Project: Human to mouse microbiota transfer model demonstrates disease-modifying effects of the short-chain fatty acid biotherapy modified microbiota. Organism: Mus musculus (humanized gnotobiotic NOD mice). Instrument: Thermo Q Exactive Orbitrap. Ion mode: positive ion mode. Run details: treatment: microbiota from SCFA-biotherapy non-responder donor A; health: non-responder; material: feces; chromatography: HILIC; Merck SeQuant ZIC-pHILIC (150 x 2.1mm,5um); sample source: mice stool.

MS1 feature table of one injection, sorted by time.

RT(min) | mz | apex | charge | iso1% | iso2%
2.83 | 141.1138 | 1.3e6 | - | - | -
3.03 | 884.5452 | 3.2e6 | 1 | 59 | 24
3.07 | 568.4953 | 1.7e6 | - | - | -
3.08 | 740.5191 | 1.3e6 | - | - | -
3.10 | 554.4797 | 1.1e6 | 1 | 34 | -
3.14 | 658.5428 | 1.5e6 | - | - | -
3.16 | 612.5212 | 1.6e6 | - | - | -
3.16 | 592.4960 | 1.4e6 | - | - | -
3.16 | 577.4819 | 1.2e6 | - | - | -
3.16 | 650.5367 | 1.1e6 | - | - | -
3.17 | 610.1854 | 3.0e6 | 1 | 57 | -
3.17 | 730.5415 | 2.5e6 | 1 | 49 | -
3.17 | 551.4272 | 1.3e6 | - | - | -
3.17 | 828.6557 | 1.2e6 | - | - | -
3.17 | 844.6447 | 1.0e6 | - | - | -
3.17 | 778.5850 | 9.9e5 | - | - | -
3.19 | 704.5252 | 1.8e6 | 1 | 52 | -
3.19 | 684.2040 | 1.8e6 | 1 | 61 | 56
3.19 | 568.4282 | 1.3e6 | - | - | -
3.19 | 595.4936 | 1.2e6 | - | - | -
3.19 | 716.6051 | 1.0e6 | - | - | -
3.20 | 663.4542 | 4.4e6 | 1 | 41 | -
3.20 | 536.1671 | 3.4e6 | 1 | 54 | 39
3.20 | 730.6197 | 1.7e6 | 1 | 49 | -
3.20 | 632.5277 | 1.7e6 | 1 | 47 | -
3.20 | 594.5122 | 1.6e6 | - | - | -
3.20 | 744.6366 | 1.4e6 | - | - | -
3.20 | 554.3509 | 9.2e5 | - | - | -
3.22 | 569.4780 | 2.7e6 | 1 | 42 | -
3.22 | 473.4003 | 2.0e6 | 1 | 40 | -
3.22 | 612.1842 | 1.3e6 | 1 | 40 | -
3.22 | 678.5085 | 1.1e6 | - | - | -
3.22 | 688.6096 | 9.4e5 | - | - | -
3.25 | 636.5564 | 2.4e6 | 1 | 45 | -
3.25 | 492.4348 | 1.3e6 | - | - | -
3.25 | 624.4631 | 1.2e6 | - | - | -
3.25 | 812.6142 | 1.0e6 | - | - | -
3.25 | 794.6009 | 9.8e5 | - | - | -
3.26 | 796.5954 | 1.5e6 | 1 | 63 | -
3.26 | 436.3229 | 1.3e6 | - | - | -
3.26 | 684.5521 | 8.9e5 | - | - | -
3.28 | 786.6006 | 3.4e6 | 1 | 51 | -
3.28 | 464.4112 | 2.6e6 | 1 | 28 | -
3.28 | 790.5737 | 1.6e6 | - | - | -
3.28 | 425.3784 | 1.3e6 | 1 | 36 | -
3.28 | 764.5564 | 1.2e6 | - | - | -
3.28 | 768.5883 | 1.2e6 | - | - | -
3.28 | 487.3067 | 1.1e6 | 1 | 39 | -
3.28 | 878.5672 | 1.1e6 | 1 | 65 | -
3.28 | 591.4393 | 1.0e6 | - | - | -
3.28 | 828.6472 | 9.0e5 | - | - | -
3.29 | 792.5922 | 3.4e6 | 1 | 50 | -
3.29 | 165.0913 | 2.9e6 | - | - | -
3.29 | 780.5522 | 2.8e6 | 1 | 51 | -
3.29 | 810.6015 | 2.0e6 | 1 | 47 | -
3.29 | 766.5755 | 2.0e6 | 1 | 55 | -
3.29 | 497.3244 | 2.0e6 | - | - | -
3.29 | 460.4155 | 1.5e6 | 1 | 31 | -
3.29 | 593.2773 | 1.3e6 | - | - | -
3.29 | 419.3529 | 1.2e6 | - | - | -
3.29 | 433.2866 | 9.6e5 | - | - | -
3.29 | 513.3183 | 9.4e5 | - | - | -
3.29 | 478.3905 | 8.9e5 | - | - | -
3.31 | 480.4061 | 3.1e6 | 1 | 32 | -
3.31 | 446.3721 | 2.4e6 | - | - | -
3.31 | 422.3265 | 2.3e6 | - | - | -
3.31 | 526.2488 | 1.9e6 | 1 | 35 | -
3.31 | 409.3304 | 1.7e6 | - | - | -
3.31 | 313.2735 | 1.5e6 | - | - | -
3.31 | 447.3485 | 1.4e6 | - | - | -
3.31 | 460.3472 | 1.4e6 | - | - | -
3.31 | 432.3561 | 1.3e6 | - | - | -
3.31 | 346.2773 | 1.2e6 | - | - | -
3.31 | 349.2747 | 1.1e6 | - | - | -
3.31 | 476.4106 | 9.0e5 | - | - | -
3.31 | 832.5819 | 9.0e5 | - | - | -
3.32 | 808.5836 | 2.3e6 | 1 | 61 | -
3.32 | 449.3640 | 1.3e6 | 1 | 39 | -
3.32 | 432.3856 | 9.8e5 | - | - | -
3.32 | 834.6007 | 9.0e5 | - | - | -
3.34 | 415.3579 | 2.7e6 | 1 | 34 | -
3.34 | 399.3632 | 2.3e6 | - | - | -
3.34 | 423.3275 | 1.8e6 | - | - | -
3.34 | 435.3477 | 1.3e6 | - | - | -
3.34 | 756.5562 | 1.2e6 | - | - | -
3.35 | 511.3038 | 4.8e6 | - | - | -
3.35 | 461.3639 | 2.8e6 | - | - | -
3.35 | 383.3320 | 2.1e6 | - | - | -
3.35 | 394.2609 | 1.4e6 | - | - | -
3.35 | 450.3956 | 1.4e6 | - | - | -
3.35 | 526.4335 | 1.0e6 | - | - | -
3.37 | 431.3530 | 3.8e6 | - | - | -
3.37 | 338.3422 | 3.1e6 | 1 | 26 | -
3.37 | 493.2935 | 1.9e6 | - | - | -
3.37 | 391.2850 | 1.5e6 | - | - | -
3.37 | 397.3476 | 1.4e6 | - | - | -
3.37 | 496.4014 | 1.2e6 | - | - | -
3.37 | 404.2877 | 1.0e6 | - | - | -
3.37 | 577.2825 | 9.4e5 | - | - | -
3.37 | 393.3150 | 9.2e5 | - | - | -
